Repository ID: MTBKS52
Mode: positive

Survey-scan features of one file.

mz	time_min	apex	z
289.978	4.68	3.7e1	-
423.102	4.68	2.3e1	-
280.049	4.68	2.1e1	-
469.162	4.72	1.6e1	-
371.127	4.73	2.7e1	-
831.167	4.74	8.5e1	1
141.961	4.74	3.1e1	-
736.350	4.74	2.8e1	-
344.246	4.77	4.9e1	-
343.103	4.77	2.6e1	-
128.957	4.79	4.8e1	-
141.964	4.79	3.2e1	-
578.130	4.80	3.1e1	-
609.148	4.80	1.8e1	-
186.956	4.81	3.5e1	-
821.196	4.81	1.5e1	-
128.953	4.82	3.6e1	-
158.004	4.82	3.4e1	-
207.061	4.83	5.8e1	-
758.301	4.83	4.9e1	-
758.646	4.83	4.3e1	-
374.986	4.84	5.1e1	-
165.056	4.84	4.6e1	-
804.566	4.85	7.8e1	-
833.165	4.85	4.3e1	-
857.078	4.85	3.7e1	-
843.127	4.85	2.0e1	-
1626.162	4.85	3.1e1	-
783.104	4.85	2.4e1	-
1572.276	4.86	6.0e1	-
1564.199	4.86	2.9e1	-
799.587	4.86	2.3e1	-
1542.271	4.87	8.2e1	-
1595.213	4.87	7.1e1	1
1263.242	4.87	6.8e1	-
813.120	4.87	4.5e1	-
211.129	4.87	3.8e1	-
769.136	4.87	2.4e1	-
779.086	4.87	2.3e1	-
770.141	4.88	7.5e1	-
775.367	4.88	6.9e1	-
826.080	4.88	5.4e1	-
797.604	4.88	3.9e1	2
158.002	4.88	2.7e1	-
827.063	4.89	3.6e1	-
648.030	4.90	3.7e1	-
625.134	4.90	5.1e1	-
658.151	4.90	1.8e1	-
463.096	4.92	6.4e1	-
713.186	4.95	1.7e1	-
112.021	4.96	1.7e1	-
373.117	4.96	1.6e1	-
596.131	4.96	4.3e1	-
158.006	4.96	3.7e1	-
495.102	4.97	5.3e1	-
111.987	4.98	2.2e1	-
569.159	4.98	2.0e1	-
186.957	4.99	2.3e1	-
102.019	5.01	2.1e1	-
569.779	5.02	8.4e1	-
510.200	5.02	8.3e1	-
189.090	5.02	6.9e1	-
819.323	5.02	1.9e1	-
565.124	5.03	1.7e1	-
494.102	5.03	1.6e1	-
331.063	5.05	3.9e1	-
539.133	5.05	1.8e1	-
611.148	5.06	2.9e1	-
596.243	5.07	3.6e1	-
689.164	5.07	2.0e1	-
131.088	5.07	1.7e1	-
128.955	5.08	5.2e1	-
401.141	5.10	2.2e1	-
442.206	5.11	7.7e1	-
307.093	5.11	6.3e1	-
127.044	5.11	4.1e1	-
163.060	5.11	4.0e1	-
145.053	5.12	1.7e1	-
569.146	5.13	7.1e1	-
594.230	5.14	4.2e1	-
141.963	5.17	3.6e1	-
655.145	5.17	4.5e1	-
799.114	5.19	5.3e1	-
130.971	5.19	5.0e1	-
111.023	5.19	4.2e1	-
477.255	5.20	4.4e1	-
186.958	5.20	2.7e1	-
112.020	5.21	1.5e1	-
209.150	5.23	6.7e1	-
355.074	5.23	4.6e1	-
401.138	5.23	4.1e1	-
761.205	5.23	3.8e1	-
451.990	5.23	2.1e1	-
105.038	5.24	3.9e1	-
625.134	5.24	2.0e1	-
111.988	5.25	1.5e1	-
158.960	5.26	8.1e1	-
163.040	5.27	1.7e1	-
772.169	5.28	2.3e1	-
1241.298	5.28	4.5e1	-
